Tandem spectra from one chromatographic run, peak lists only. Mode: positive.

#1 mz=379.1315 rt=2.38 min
163.0277;53
189.0434;50
221.0716;72
233.0713;75
251.0816;106
277.0940;85
319.1351;83
321.1185;72
377.1403;395
379.1320;999

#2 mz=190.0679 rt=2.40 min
117.0424;61
126.0441;44
127.0474;37
133.0167;37
139.0522;135
148.0558;62
152.0592;33
161.0649;227
168.0562;48
190.0684;999

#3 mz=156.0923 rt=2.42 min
108.0490;63
109.0559;62
123.0769;52
124.0426;60
125.0038;65
144.0010;57
145.0509;55
146.0612;125
148.0603;42
156.0922;999

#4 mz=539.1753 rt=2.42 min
89.0613;29
419.2348;64
425.2225;39
437.2348;55
439.2105;29
456.3359;31
524.2239;33
537.1802;32
537.2548;31
539.1745;999

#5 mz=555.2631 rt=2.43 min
128.0804;65
177.0375;65
229.1078;80
250.0723;65
393.2057;299
459.1708;63
539.2469;117
552.1729;71
553.1938;353
555.2603;999

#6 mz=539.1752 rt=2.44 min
242.0313;26
283.0885;28
419.0611;25
419.2255;134
437.2397;30
439.2578;25
463.0738;25
504.1066;25
537.1541;41
539.1720;999

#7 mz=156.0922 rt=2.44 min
85.8927;114
108.0781;117
109.0994;85
120.0813;101
130.0731;142
132.9570;82
135.0604;85
139.0733;95
145.0538;155
156.0920;999

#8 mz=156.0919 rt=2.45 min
82.0643;32
95.0841;30
108.0525;45
128.1080;41
133.9504;30
135.0686;36
139.0382;36
146.0594;69
147.0666;45
156.0933;999

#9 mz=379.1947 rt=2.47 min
110.0749;88
116.0727;94
172.0920;171
216.0813;145
233.9873;92
243.0886;549
244.0952;145
357.0466;88
377.1473;657
379.1905;999

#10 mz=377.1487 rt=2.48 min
170.0661;39
172.0863;172
198.0675;119
216.0786;42
243.0887;669
244.0865;64
334.1349;26
359.1408;22
360.1404;23
377.1453;999

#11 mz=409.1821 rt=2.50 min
207.0519;22
233.0654;11
251.0796;28
266.1827;16
277.1006;16
321.1198;11
342.0801;11
349.1880;21
407.1847;227
409.1830;999

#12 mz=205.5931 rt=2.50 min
126.0451;75
139.0518;142
145.0171;154
148.0580;98
161.0649;572
163.0273;147
174.0773;48
181.0406;77
183.0782;999
189.0465;144

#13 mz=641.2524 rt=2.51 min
89.0610;216
133.0869;310
156.0116;165
177.1129;123
178.1163;22
271.0317;146
272.0344;24
371.2272;999
372.2298;195
373.2349;39

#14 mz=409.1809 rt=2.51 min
349.1838;123
407.1888;999
409.1837;198

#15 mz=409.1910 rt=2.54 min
349.1841;103
350.1862;21
407.1891;999
409.1878;75

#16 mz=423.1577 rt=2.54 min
145.0137;43
163.0265;55
177.0437;37
179.0764;32
207.0549;37
265.0967;32
363.1614;148
365.1606;39
421.1678;984
423.1558;999

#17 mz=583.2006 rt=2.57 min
162.0705;66
307.9774;40
323.2496;45
337.2096;40
451.2133;64
463.2455;76
481.2656;104
483.2706;109
580.1931;50
583.1977;999

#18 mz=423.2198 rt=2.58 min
90.9831;36
99.0448;35
148.8984;39
243.0617;43
251.1059;39
363.1703;88
364.1697;36
365.1848;37
421.1675;656
423.2216;999

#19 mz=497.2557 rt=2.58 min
117.0712;115
168.9484;99
206.0500;99
233.0793;109
334.2393;109
395.7194;99
484.5544;155
494.2417;173
495.2400;293
497.2578;999

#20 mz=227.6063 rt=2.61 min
139.0523;190
145.0184;251
161.0647;501
163.0276;318
174.0723;65
181.0382;148
183.0783;517
189.0436;266
205.0918;999
207.0530;364

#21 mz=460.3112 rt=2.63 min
89.0591;140
133.0874;121
193.0663;77
251.0764;35
353.1596;32
415.2556;536
416.2498;91
417.2546;40
439.2101;150
460.3111;999

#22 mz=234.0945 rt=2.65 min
139.0510;73
152.0642;59
161.0652;233
174.0741;113
181.0701;43
182.0589;41
183.0789;153
203.0682;41
205.0893;259
234.0941;999

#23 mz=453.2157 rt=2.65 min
393.2097;121
394.2130;23
451.2153;999
453.2146;82

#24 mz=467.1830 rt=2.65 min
207.0548;57
233.0713;64
251.0807;113
292.0597;40
322.1243;40
349.1899;57
407.1849;101
409.1747;66
465.1947;914
467.1866;999

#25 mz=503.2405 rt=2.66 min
214.0875;66
349.1935;52
367.2021;294
368.2057;60
383.1942;119
437.2385;54
467.2169;104
485.2214;170
486.2337;120
503.2390;999

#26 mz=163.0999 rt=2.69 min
80.0498;23
95.0824;23
122.0981;40
139.9829;28
140.0414;23
146.0624;24
153.0287;25
159.0664;36
160.0808;79
163.0992;999

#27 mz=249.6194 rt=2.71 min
139.0555;101
145.0184;171
161.0655;298
163.0280;158
183.0789;266
189.0431;192
205.0914;348
207.0537;336
227.1050;999
233.0705;331

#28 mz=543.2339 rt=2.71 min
189.0426;70
207.0539;94
233.0699;154
251.0798;77
277.0969;97
303.1116;63
321.1245;47
453.1998;94
497.2269;999
498.2285;195

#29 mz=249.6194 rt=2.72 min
145.0186;153
161.0666;328
163.0280;244
183.0780;299
189.0427;261
196.0863;111
205.0907;314
207.0542;544
227.1048;999
233.0710;426

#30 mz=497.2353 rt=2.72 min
437.2363;117
438.2386;26
495.2408;999
497.2368;543

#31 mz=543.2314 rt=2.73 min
189.0434;89
207.0539;48
233.0676;87
251.0810;106
277.0952;132
453.2035;87
497.2272;999
498.2292;215
499.2336;70
543.2306;49

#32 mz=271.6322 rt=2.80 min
145.0167;172
161.0660;303
183.0789;166
189.0444;314
205.0912;228
207.0548;366
227.1055;281
233.0700;308
249.1175;999
251.0803;338

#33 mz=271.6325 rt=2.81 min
145.0181;173
161.0653;242
163.0275;207
183.0792;207
189.0448;193
207.0550;512
227.1044;396
233.0700;426
249.1185;999
251.0809;479

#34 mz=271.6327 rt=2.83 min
145.0180;150
161.0652;139
183.0790;186
189.0444;190
207.0540;241
218.0993;110
227.1071;225
233.0704;377
249.1174;999
251.0804;309

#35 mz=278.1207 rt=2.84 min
147.0426;188
161.0663;306
168.0559;196
183.0782;167
196.0838;143
205.0913;127
207.0543;227
227.1056;124
251.0825;124
278.1214;999

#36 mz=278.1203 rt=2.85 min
138.0366;126
139.0536;275
146.0419;111
161.0659;262
168.0527;197
174.0710;118
181.0632;241
203.0772;117
227.1054;252
278.1203;999

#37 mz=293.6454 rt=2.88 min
145.0176;191
161.0658;172
163.0277;199
189.0445;276
207.0541;384
233.0688;450
249.1176;316
251.0811;412
271.1311;999
277.0950;365

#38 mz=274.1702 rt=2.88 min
80.0531;221
89.0606;953
102.0672;244
124.0816;316
133.0858;999
134.0873;90
146.0949;101
155.0979;98
164.1071;60
177.1124;270

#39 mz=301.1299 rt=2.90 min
89.0569;352
138.0348;445
147.0394;298
160.0439;421
179.0000;231
182.0585;288
204.0728;682
205.0153;379
249.0413;418
301.1302;999

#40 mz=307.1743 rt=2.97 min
89.0608;999
133.0859;699
134.0895;195
144.0773;995
164.0698;204
166.0903;634
177.1126;302
188.1031;252
221.1391;176
305.1577;200

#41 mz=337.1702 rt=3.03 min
89.0606;127
133.0858;86
144.0787;62
166.0905;74
188.1047;51
189.0451;44
207.0545;53
315.1567;82
329.1873;45
337.1705;999

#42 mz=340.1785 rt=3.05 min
89.0598;32
133.0860;17
144.0777;17
166.0917;8
178.1162;10
316.1618;13
330.1924;9
337.6703;7
338.1713;74
340.1786;999

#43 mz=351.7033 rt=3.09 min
89.0602;999
90.0636;47
107.0727;49
133.0858;526
144.0773;628
166.0912;545
177.1132;233
188.1031;308
210.1157;75
221.1402;80

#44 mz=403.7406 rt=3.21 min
89.0597;999
133.0858;787
144.0779;385
166.0906;414
177.1127;440
188.1040;344
210.1168;286
232.1310;245
384.2373;228
395.2273;649

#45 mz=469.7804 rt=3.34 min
89.0600;999
133.0860;809
144.0776;226
166.0917;256
177.1107;509
188.1037;264
221.1395;162
232.1304;275
461.2666;714
461.7663;228

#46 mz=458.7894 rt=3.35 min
89.0605;999
133.0860;860
144.0784;161
155.0998;166
166.0902;229
177.1130;626
188.1040;180
199.1254;162
221.1385;299
457.2359;153

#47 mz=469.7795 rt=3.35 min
89.0603;999
133.0861;942
144.0779;307
166.0908;318
177.1124;418
188.1036;330
221.1420;232
232.1303;326
461.2696;700
461.7664;337

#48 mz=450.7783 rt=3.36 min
80.0557;166
89.0604;999
90.0646;131
124.0809;209
133.0860;993
146.0943;126
155.1001;213
177.1124;669
199.1253;189
221.1398;249

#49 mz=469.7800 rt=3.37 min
89.0607;999
133.0861;926
166.0910;367
177.1117;418
188.1037;213
232.1312;218
254.1441;270
450.2774;215
461.2668;751
461.7666;269

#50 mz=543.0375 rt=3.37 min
265.0062;119
266.0126;273
293.9882;321
311.9999;243
313.9938;169
355.9711;999
356.9760;313
357.9689;452
358.9756;135
543.0366;263

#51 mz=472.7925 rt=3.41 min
87.0427;79
89.0604;999
102.0684;135
124.0827;127
133.0860;880
146.0959;101
155.0999;171
177.1117;345
199.1290;101
221.1388;193

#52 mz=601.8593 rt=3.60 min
89.0610;790
124.0827;178
133.0867;999
177.1122;555
221.1396;242
243.1536;165
593.3435;280
593.8437;176
599.8850;197
601.8571;333

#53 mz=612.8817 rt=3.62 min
89.0610;999
124.0820;150
133.0861;698
166.0891;166
175.0956;135
177.1133;384
243.1533;187
295.6907;195
611.3233;234
612.8812;247

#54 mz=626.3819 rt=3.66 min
89.0603;267
133.0859;354
155.1002;91
177.1124;248
199.1263;106
221.1390;103
323.1628;92
541.0211;89
623.0330;999
624.0369;399

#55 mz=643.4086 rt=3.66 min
89.0606;590
103.0409;223
133.0876;999
144.0776;298
177.1133;475
221.1413;357
634.8954;715
635.3939;393
637.3738;320
643.4129;883

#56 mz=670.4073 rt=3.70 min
89.0599;553
133.0858;999
177.1126;275
188.1038;99
221.1376;205
243.1503;145
265.1633;170
309.1908;118
667.9022;287
668.4036;287

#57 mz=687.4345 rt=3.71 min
89.0609;890
133.0859;938
144.0785;139
168.1084;156
177.1132;460
678.9165;398
679.4125;223
679.9269;183
681.4043;368
687.4376;999

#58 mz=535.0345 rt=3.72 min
183.9508;144
188.0737;161
201.9636;85
301.9813;70
302.9882;563
303.9916;81
348.9745;283
349.9797;73
533.0400;70
535.0355;999

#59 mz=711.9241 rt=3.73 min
89.0611;371
133.0857;465
177.1117;334
221.1387;209
700.9354;349
701.4373;181
703.4046;160
709.4476;806
709.9525;619
711.9238;999

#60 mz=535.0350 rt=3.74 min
183.9516;133
188.0759;180
201.9634;104
293.9586;66
302.9888;498
303.9905;92
348.9765;274
349.9794;66
533.0409;67
535.0350;999

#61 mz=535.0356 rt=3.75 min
183.9514;165
188.0734;237
201.9635;82
293.9592;66
301.9804;93
302.9893;498
303.9915;84
319.9912;64
348.9765;294
535.0352;999

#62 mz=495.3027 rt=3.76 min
89.0618;560
124.0793;266
133.0861;999
144.0778;179
155.0982;164
166.0901;328
177.1109;416
210.1166;164
221.1385;270
254.1444;158

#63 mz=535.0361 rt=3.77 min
183.9507;194
188.0747;290
201.9618;151
301.9813;110
302.9885;902
303.9891;150
348.9769;356
349.9783;110
350.9713;94
535.0344;999

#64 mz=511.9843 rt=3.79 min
87.0442;304
89.0610;638
102.0675;200
124.0812;165
133.0860;999
146.0941;178
155.1029;179
177.1122;458
210.1191;142
221.1374;290

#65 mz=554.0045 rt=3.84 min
89.0594;999
133.0857;898
155.1003;165
166.0901;191
177.1128;513
188.1033;201
199.1288;160
210.1187;266
221.1409;214
232.1302;180

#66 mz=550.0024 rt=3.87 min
89.0612;661
102.0678;213
124.0817;162
133.0873;999
146.0935;119
155.0990;270
166.0920;124
177.1127;573
199.1246;189
221.1356;237

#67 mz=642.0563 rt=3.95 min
89.0613;715
133.0868;999
155.1018;259
166.0913;206
177.1130;465
215.1261;284
221.1418;390
276.1501;245
322.1889;267
636.7269;401

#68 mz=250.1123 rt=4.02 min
75.0247;51
134.0455;172
143.0763;64
174.0847;57
182.0497;999
189.0734;51
194.0402;111
200.0614;59
248.1373;45
250.1134;803

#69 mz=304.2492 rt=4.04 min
118.0844;205
146.0784;178
164.0889;245
204.0864;129
208.0414;135
241.8979;165
253.1065;126
278.0785;116
286.1843;132
304.2455;999

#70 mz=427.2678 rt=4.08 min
109.1022;87
117.0925;157
175.1368;83
205.1254;109
329.2145;87
350.1958;79
375.0721;119
425.1774;157
425.2700;139
427.2691;999

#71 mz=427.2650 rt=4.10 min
89.0568;102
99.0452;97
117.0921;323
137.0643;85
335.1935;77
365.1577;82
370.1290;85
424.2889;112
425.2194;119
427.2681;999

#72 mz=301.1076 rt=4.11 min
121.0296;458
215.0709;999
216.0733;144
301.1066;331

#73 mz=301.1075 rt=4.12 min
121.0279;466
122.0283;36
128.0726;33
199.0801;38
215.0701;999
216.0724;114
224.9039;36
237.1260;42
285.1929;39
301.1075;322

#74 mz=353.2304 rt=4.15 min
109.1040;38
145.1029;42
149.0978;28
173.1312;45
213.1634;36
305.1317;97
319.1683;39
329.0001;30
351.2271;41
353.2307;999

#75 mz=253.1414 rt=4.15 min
80.9492;72
102.0530;91
104.1070;91
129.0756;107
131.0849;85
197.1003;85
203.1859;107
205.1644;75
244.0972;81
253.1394;999

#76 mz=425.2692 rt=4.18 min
107.0867;43
147.0814;141
171.0807;260
173.0950;163
173.1327;43
185.0971;56
225.1296;96
265.1799;88
407.2523;68
425.2670;999

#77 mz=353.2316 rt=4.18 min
95.0864;100
107.0875;90
109.1001;115
121.0790;79
131.0866;90
135.1144;82
157.0990;81
221.1494;81
305.1293;93
353.2305;999

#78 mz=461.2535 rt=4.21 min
147.0804;312
173.0965;424
211.1127;299
407.2307;314
425.2675;999
426.2740;289
427.2809;348
443.2492;251
445.2936;298
461.2517;754

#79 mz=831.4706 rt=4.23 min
147.0818;103
207.1384;131
267.1743;137
295.2038;99
323.1993;104
341.2091;137
342.2148;99
357.2053;121
359.2223;999
360.2253;260

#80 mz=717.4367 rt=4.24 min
121.0653;89
147.0815;112
173.0978;127
207.1389;76
267.1734;159
295.2051;164
323.1999;187
341.2124;169
359.2222;999
360.2243;216

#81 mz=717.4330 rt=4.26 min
121.0660;147
147.0792;225
173.0955;243
207.1399;182
267.1793;202
295.2077;225
323.1998;309
341.2089;305
359.2211;999
360.2226;374

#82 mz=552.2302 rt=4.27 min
395.2257;313
413.2389;539
414.2424;332
431.2459;249
432.2538;176
493.1953;213
511.2035;536
529.2141;999
530.2199;320
547.2380;225

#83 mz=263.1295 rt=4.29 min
152.0635;367
165.0721;995
166.0782;404
193.0882;465
194.0918;632
207.0882;302
210.0882;553
214.2177;437
235.1211;581
263.1286;999

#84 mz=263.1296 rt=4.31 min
165.0759;561
178.0792;735
179.0789;434
180.0791;420
192.0807;434
193.0870;608
194.0944;539
210.0933;344
235.1227;587
263.1259;999

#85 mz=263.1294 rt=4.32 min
165.0710;422
178.0787;372
193.0887;431
194.0980;236
210.0917;494
214.2211;289
235.1201;320
241.1249;276
250.1324;239
263.1266;999

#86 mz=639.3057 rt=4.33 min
133.0865;145
177.1122;185
257.1315;167
301.1557;474
328.1426;201
429.1670;484
431.1830;400
432.1751;177
517.2402;191
639.2991;999

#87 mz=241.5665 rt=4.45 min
101.0080;146
119.0146;121
142.0685;448
143.0416;105
173.0762;133
187.0734;120
188.0738;380
189.0737;155
190.0334;999
211.0936;193

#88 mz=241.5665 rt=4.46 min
101.0049;168
119.0163;157
120.0447;247
142.0330;353
142.0698;722
154.0336;110
173.0726;233
188.0741;525
190.0336;999
211.0918;130

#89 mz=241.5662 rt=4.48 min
101.0055;267
119.0142;102
142.0340;108
142.0698;612
173.0733;104
188.0748;370
190.0320;999
191.0360;84
192.0313;76
211.0959;83

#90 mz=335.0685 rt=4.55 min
121.0294;363
122.0332;51
154.9911;279
249.0316;999
250.0313;127
251.0297;157
255.2224;78
283.1176;48
333.2415;56
335.0668;96

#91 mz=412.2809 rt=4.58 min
83.0926;86
113.0730;76
157.1004;101
226.1860;78
313.2145;107
349.1854;75
356.1480;78
389.0182;78
410.2677;92
412.2862;999

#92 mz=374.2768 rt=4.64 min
121.1007;58
213.1616;59
239.1805;70
245.1548;72
254.2030;70
337.2553;64
355.2632;999
356.2654;238
357.2682;62
374.2762;125

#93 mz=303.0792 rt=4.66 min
153.0731;42
164.0634;26
165.0446;25
181.0662;359
182.0718;274
199.0341;41
217.0411;999
218.0437;214
219.0390;200
303.0769;52

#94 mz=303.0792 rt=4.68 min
87.0448;58
181.0634;209
182.0724;266
217.0423;999
218.0449;131
219.0398;159
231.0912;65
250.1221;66
268.1254;71
303.0822;172

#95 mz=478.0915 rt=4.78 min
124.0184;131
190.0315;563
217.1636;136
291.0242;844
292.0215;155
293.0255;248
295.0563;999
467.2729;124
475.3362;377
478.0869;434

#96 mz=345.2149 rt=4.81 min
117.0721;41
121.0642;66
173.0705;36
173.0965;56
184.0756;36
219.0765;73
284.2044;39
285.1967;151
325.2202;43
343.2089;999

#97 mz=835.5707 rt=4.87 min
147.0822;101
171.0802;53
173.0962;124
225.1285;60
249.1847;136
409.2734;999
410.2767;280
411.2792;56
445.2943;370
446.3010;108

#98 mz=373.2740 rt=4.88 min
145.1051;145
149.1314;163
171.1161;135
215.1792;157
309.2568;181
327.2680;548
337.2532;311
355.2623;999
356.2635;206
373.2722;635

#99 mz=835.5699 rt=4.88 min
147.0817;67
173.0969;154
223.1669;51
249.1859;108
391.2719;48
409.2734;999
410.2785;282
411.2795;54
445.2960;236
446.2993;96

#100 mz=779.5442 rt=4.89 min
327.2684;60
335.2363;64
353.2489;102
355.2636;77
371.2580;83
373.2732;124
389.2689;999
390.2723;237
391.2822;218
392.2862;60

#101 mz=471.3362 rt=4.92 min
89.0604;38
133.0871;40
171.1384;999
172.1425;140
453.3056;142
454.3102;32
469.2087;32
469.2908;54

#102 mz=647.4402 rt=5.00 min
89.0600;42
133.0853;79
171.1390;999
172.1418;107
177.1148;61
307.2037;24
629.4111;144
630.4160;20
647.4413;185

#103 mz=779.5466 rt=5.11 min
309.2583;383
310.2619;91
337.2527;132
355.2639;477
356.2672;118
371.2588;79
373.2738;577
374.2770;124
391.2847;999
392.2886;217

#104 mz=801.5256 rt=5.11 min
309.2587;82
355.2634;112
373.2742;170
391.2846;255
392.2876;86
408.3101;95
411.2509;412
412.2543;110
413.2668;999
414.2697;243

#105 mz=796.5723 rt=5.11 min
309.2578;300
355.2648;375
371.2589;372
373.2734;551
389.2704;270
391.2850;999
406.2949;471
408.3108;488
411.2514;978
413.2661;520

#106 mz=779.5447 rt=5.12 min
309.2588;417
325.2533;163
355.2638;513
356.2669;130
371.2581;326
373.2744;560
374.2768;139
389.2693;257
391.2844;999
392.2874;244

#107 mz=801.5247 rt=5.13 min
309.2584;67
355.2643;84
373.2737;121
391.2844;190
408.3116;82
411.2512;925
412.2544;246
413.2666;999
414.2708;257
801.5294;77

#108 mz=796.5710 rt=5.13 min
355.2634;192
371.2590;342
373.2747;263
389.2689;218
391.2845;388
406.2954;348
408.3109;166
411.2508;999
412.2540;169
413.2661;372

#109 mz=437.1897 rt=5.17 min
240.9832;86
303.1171;77
391.1429;104
405.1559;83
409.1640;91
414.1568;77
416.1927;130
417.3470;196
429.7775;86
437.1931;999

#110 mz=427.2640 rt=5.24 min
174.1884;53
216.0610;65
254.2459;128
285.2428;999
286.2487;130
365.2091;111
408.2555;176
409.2577;100
411.3471;76
427.2677;132

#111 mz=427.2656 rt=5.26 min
98.9846;46
216.0656;91
254.2472;183
285.2422;999
286.2474;283
287.2489;57
365.2120;148
408.2509;261
425.2542;74
427.2645;162

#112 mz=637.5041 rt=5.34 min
135.1169;49
191.1801;81
209.1902;133
227.2005;564
228.2049;95
245.2122;93
339.2674;62
357.2799;999
358.2825;295
375.2890;120

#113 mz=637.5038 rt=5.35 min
191.1801;94
209.1901;158
227.2012;595
228.2042;99
245.2126;103
339.2678;55
357.2790;999
358.2832;306
375.2903;112
376.2915;47

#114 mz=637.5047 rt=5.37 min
191.1793;119
209.1915;163
227.2012;566
228.2047;100
245.2121;88
339.2688;65
357.2790;999
358.2852;298
375.2895;127
376.2929;42

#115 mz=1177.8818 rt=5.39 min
195.1389;21
339.2693;59
357.2799;999
358.2828;265
359.2864;34
375.2902;141
376.2939;35
785.5934;374
786.5971;191
787.6012;48

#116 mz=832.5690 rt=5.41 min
268.2609;30
299.2587;999
300.2623;196
357.2784;32
401.3449;28
440.2778;605
441.2797;123
442.2867;40

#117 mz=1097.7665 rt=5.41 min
247.1680;23
261.1839;25
339.2667;56
357.2794;999
358.2827;269
359.2843;24
375.2902;113
785.5928;295
786.5945;144
787.5996;64

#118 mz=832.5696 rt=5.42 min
216.0632;30
243.2327;47
299.2583;999
300.2632;254
301.2635;38
357.2790;38
401.3430;24
440.2776;844
441.2777;172
442.2894;26

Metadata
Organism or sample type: Homo sapiens
Acquired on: maXis impact HD
Sample: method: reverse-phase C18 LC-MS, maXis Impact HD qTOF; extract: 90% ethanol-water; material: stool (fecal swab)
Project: American Gut Phase 1 - Metabolomics
Accession: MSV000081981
